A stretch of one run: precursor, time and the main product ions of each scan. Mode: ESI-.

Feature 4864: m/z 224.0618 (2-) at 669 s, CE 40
 Product m/z           RA
-------------------------
     96.9599          100
    224.0627           29
    351.1642           12
     92.0841           10
    352.1668            6
    316.4570            5
     96.7209            5

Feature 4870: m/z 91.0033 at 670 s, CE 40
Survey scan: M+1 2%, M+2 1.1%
 Product m/z           RA
-------------------------
     65.0139          100
     54.0755           64
     74.8270           63
     73.5589           60
     58.4728           59
     74.7839           58
     82.8602           57

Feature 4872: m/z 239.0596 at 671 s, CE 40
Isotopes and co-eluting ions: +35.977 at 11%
 Product m/z           RA
-------------------------
    223.0291          100
     96.9600           18
     91.0222           16
     74.9904           14
     93.0014           12
    149.0101            6
    102.9566            3
    162.9779            3
     92.0810            3
     73.1057            2

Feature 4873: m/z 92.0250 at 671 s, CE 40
 Product m/z           RA
-------------------------
     65.0139          100
     92.0250           60

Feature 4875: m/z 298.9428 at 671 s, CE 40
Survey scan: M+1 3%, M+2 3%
 Product m/z           RA
-------------------------
    298.9426          100
     79.9568           71
     98.9552           17
     92.0844           15
    228.2200           13
    233.1562           11

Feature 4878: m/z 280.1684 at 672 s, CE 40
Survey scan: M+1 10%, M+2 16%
 Product m/z           RA
-------------------------
     92.0837          100
    270.3063           78
    235.2812           78
    188.7837           68

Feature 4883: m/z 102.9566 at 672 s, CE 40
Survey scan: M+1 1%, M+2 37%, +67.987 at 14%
 Product m/z           RA
-------------------------
     59.0132          100
     74.9615           42
    102.9571            9

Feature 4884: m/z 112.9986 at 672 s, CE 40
 Product m/z           RA
-------------------------
     68.9952          100

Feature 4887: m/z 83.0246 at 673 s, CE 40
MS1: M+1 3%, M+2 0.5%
 Product m/z           RA
-------------------------
     83.0247          100
     68.0009            1
     59.0777            1

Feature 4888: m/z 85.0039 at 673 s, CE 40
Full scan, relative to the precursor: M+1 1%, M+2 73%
 Product m/z           RA
-------------------------
     85.0039          100
     57.9927            5

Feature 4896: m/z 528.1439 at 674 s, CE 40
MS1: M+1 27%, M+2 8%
 Product m/z           RA
-------------------------
     92.0827          100
    441.2918           83
    477.6641           81
    239.7270           76

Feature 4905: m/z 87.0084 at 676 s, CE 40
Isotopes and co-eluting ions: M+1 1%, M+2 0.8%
 Product m/z           RA
-------------------------
     87.0083          100
     51.1770            6
     52.4874            6
     75.5529            6

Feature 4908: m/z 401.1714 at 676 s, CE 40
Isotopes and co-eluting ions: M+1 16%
 Product m/z           RA
-------------------------
     92.0845          100
    155.1420           62
    357.2048           62
    398.7760           61
     72.0086           61

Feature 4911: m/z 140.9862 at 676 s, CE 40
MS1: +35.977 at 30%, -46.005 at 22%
 Product m/z           RA
-------------------------
     82.9537          100
     97.0596           94
     92.0849           73
     83.0256           71
     67.0121           62
     88.0937           58

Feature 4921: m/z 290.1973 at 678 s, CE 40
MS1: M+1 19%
 Product m/z           RA
-------------------------
     96.9930          100
     66.2796           77
    124.5881           67
    114.5553           66
     64.6251           65
    107.6001           61
     52.6191           60
    155.0063           57
     69.0856           56

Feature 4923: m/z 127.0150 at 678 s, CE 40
 Product m/z           RA
-------------------------
    127.0148          100
     82.9458           80

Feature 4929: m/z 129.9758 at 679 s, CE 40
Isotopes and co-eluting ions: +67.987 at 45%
 Product m/z           RA
-------------------------
     61.9877          100
     92.0824            6
     92.0872            3

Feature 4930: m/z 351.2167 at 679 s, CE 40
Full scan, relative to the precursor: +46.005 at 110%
 Product m/z           RA
-------------------------
     92.0857          100
     92.0800           37
     93.5676           32
    131.7171           27
    179.3375           27
    132.8053           27
    158.7558           27
    218.4769           25
    193.1788           24
     80.3471           23

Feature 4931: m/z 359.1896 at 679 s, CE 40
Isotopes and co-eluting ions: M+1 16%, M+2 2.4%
 Product m/z           RA
-------------------------
     79.9569          100
    359.1904            9

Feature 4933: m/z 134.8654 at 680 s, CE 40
 Product m/z           RA
-------------------------
    134.8656          100
     84.7643            1
     55.3318            1
    122.9143            1
     61.5384            1
     62.3772            1

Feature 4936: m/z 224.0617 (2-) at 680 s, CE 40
 Product m/z           RA
-------------------------
     96.9599          100
     92.0829            9
    224.0626            9
    351.1631            9
     63.0820            5
     57.9535            5
     73.1087            5
     50.6575            5
    117.2632            5
     50.7106            5
    170.6021            5

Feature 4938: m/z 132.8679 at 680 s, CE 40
 Product m/z           RA
-------------------------
    132.8680          100
     96.9698            2
     92.0846            1
     91.0301            1

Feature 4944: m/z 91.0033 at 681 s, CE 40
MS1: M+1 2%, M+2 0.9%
 Product m/z           RA
-------------------------
     65.0139          100
     84.6279           57
     68.4804           57
     86.4428           49

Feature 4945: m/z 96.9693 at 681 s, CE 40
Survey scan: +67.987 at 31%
 Product m/z           RA
-------------------------
     78.9585          100
     96.9691           18

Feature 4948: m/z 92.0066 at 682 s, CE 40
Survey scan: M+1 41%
 Product m/z           RA
-------------------------
     65.0139          100

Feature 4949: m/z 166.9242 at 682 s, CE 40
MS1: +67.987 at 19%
 Product m/z           RA
-------------------------
    138.9295          100
    110.9346           50
     92.0823           33
     92.0873           13
     89.9466            9
     69.1014            8

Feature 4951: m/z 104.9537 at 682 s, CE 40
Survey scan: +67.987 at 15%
 Product m/z           RA
-------------------------
     81.2664          100
     53.9973           95
     61.4581           91
     74.6932           89
     71.4031           85

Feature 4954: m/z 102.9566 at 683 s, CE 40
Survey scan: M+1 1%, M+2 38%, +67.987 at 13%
 Product m/z           RA
-------------------------
     59.0133          100
     74.9614           46
     89.9252           17
     92.0844           16
     61.9879           14
     52.0334           10

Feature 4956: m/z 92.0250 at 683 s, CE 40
 Product m/z           RA
-------------------------
     65.0139          100
     92.0250           59

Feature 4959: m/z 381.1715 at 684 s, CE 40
 Product m/z           RA
-------------------------
     79.9568          100
     80.9647           79
    103.9900           19
    202.2385           18
    114.0662           16

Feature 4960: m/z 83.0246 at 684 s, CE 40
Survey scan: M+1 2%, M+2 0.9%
 Product m/z           RA
-------------------------
     83.0247          100
     68.0011            1
     66.9587            1

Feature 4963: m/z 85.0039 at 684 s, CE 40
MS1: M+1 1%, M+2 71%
 Product m/z           RA
-------------------------
     85.0039          100
     57.9927            5
     52.9438            1

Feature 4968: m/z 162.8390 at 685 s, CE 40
 Product m/z           RA
-------------------------
    162.8390          100
    118.9929           49
    121.0520           19
     92.0840            4
    156.1467            4

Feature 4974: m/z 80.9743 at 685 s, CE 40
 Product m/z           RA
-------------------------
     54.0994          100

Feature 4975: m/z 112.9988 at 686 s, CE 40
 Product m/z           RA
-------------------------
     68.9952          100

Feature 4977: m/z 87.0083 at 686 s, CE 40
 Product m/z           RA
-------------------------
     87.0083          100
     50.7667            6
     71.4643            6
     59.7874            6

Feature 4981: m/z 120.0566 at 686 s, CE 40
 Product m/z           RA
-------------------------
    120.0565          100
     61.9877           76
     85.7202           11
     88.2890           11
     79.9747           10

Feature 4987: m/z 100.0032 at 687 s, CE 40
 Product m/z           RA
-------------------------
    100.0036          100
     72.0086            7
     72.9927            6
     69.9459            4

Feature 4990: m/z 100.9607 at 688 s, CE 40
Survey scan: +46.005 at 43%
 Product m/z           RA
-------------------------
    100.9608          100
     72.9925            2
     92.0819            1
     92.0869            1
     51.0582            1

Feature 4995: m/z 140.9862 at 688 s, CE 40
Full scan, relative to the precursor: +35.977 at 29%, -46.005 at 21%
 Product m/z           RA
-------------------------
     82.9539          100
     83.0247           83
     97.0592           73
     99.0566           65
     76.9004           46
     92.0861           45
    110.8952           41

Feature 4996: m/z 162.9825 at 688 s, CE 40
 Product m/z           RA
-------------------------
    118.9928          100
    121.0524           19
     92.0854           17
     94.9808           14

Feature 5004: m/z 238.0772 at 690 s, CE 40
 Product m/z           RA
-------------------------
     96.9598          100
     92.0846           35
    121.2933            9
    208.3714            9
    160.2328            8
     74.4988            8
     85.7606            8
     64.3701            7
    220.6991            7
    178.4343            7

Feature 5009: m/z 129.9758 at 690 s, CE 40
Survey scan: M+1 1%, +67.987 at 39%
 Product m/z           RA
-------------------------
     61.9877          100

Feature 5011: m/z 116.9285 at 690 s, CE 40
 Product m/z           RA
-------------------------
    116.9285          100
     99.9258           31
     89.0143           13
     90.0101            9
     73.0290            6
     53.9086            5

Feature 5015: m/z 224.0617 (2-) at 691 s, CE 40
 Product m/z           RA
-------------------------
     96.9599          100
    224.0614           35
    351.1632           15
     92.0853           11
     99.9407            8
     93.3443            7
    284.4741            7
    200.1914            7
     90.5905            6

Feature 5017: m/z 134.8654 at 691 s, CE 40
 Product m/z           RA
-------------------------
    134.8656          100
     92.0844            1
    107.0248            1
     61.9159            1
     50.9958            1

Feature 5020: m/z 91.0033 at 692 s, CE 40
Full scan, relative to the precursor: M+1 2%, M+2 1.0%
 Product m/z           RA
-------------------------
     52.9426          100
     56.9397           90

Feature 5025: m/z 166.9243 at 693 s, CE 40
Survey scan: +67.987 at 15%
 Product m/z           RA
-------------------------
    138.9298          100
    110.9345           27
     92.0862           11
    121.3521           11
    109.2567           10
     50.6655            9

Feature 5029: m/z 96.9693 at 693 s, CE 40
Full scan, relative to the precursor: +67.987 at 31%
 Product m/z           RA
-------------------------
     78.9585          100
     96.9692           17

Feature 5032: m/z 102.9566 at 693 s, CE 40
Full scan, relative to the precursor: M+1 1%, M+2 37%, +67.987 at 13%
 Product m/z           RA
-------------------------
     92.0860          100
     59.0131           74
     74.9617           50
     89.9252           20
     61.9877           15
     57.0340           14
     63.9102           10

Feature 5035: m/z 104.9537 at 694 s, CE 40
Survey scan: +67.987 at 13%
 Product m/z           RA
-------------------------
     76.9583          100
     64.4726           99
     61.1030           82

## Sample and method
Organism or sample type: Canis lupus familiaris
Acquired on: Thermo Q Exactive Orbitrap
This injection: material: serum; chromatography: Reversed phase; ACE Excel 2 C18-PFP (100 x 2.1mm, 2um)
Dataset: Canine Diabetes - Preliminary Evaluation of Testing Methods
Accession: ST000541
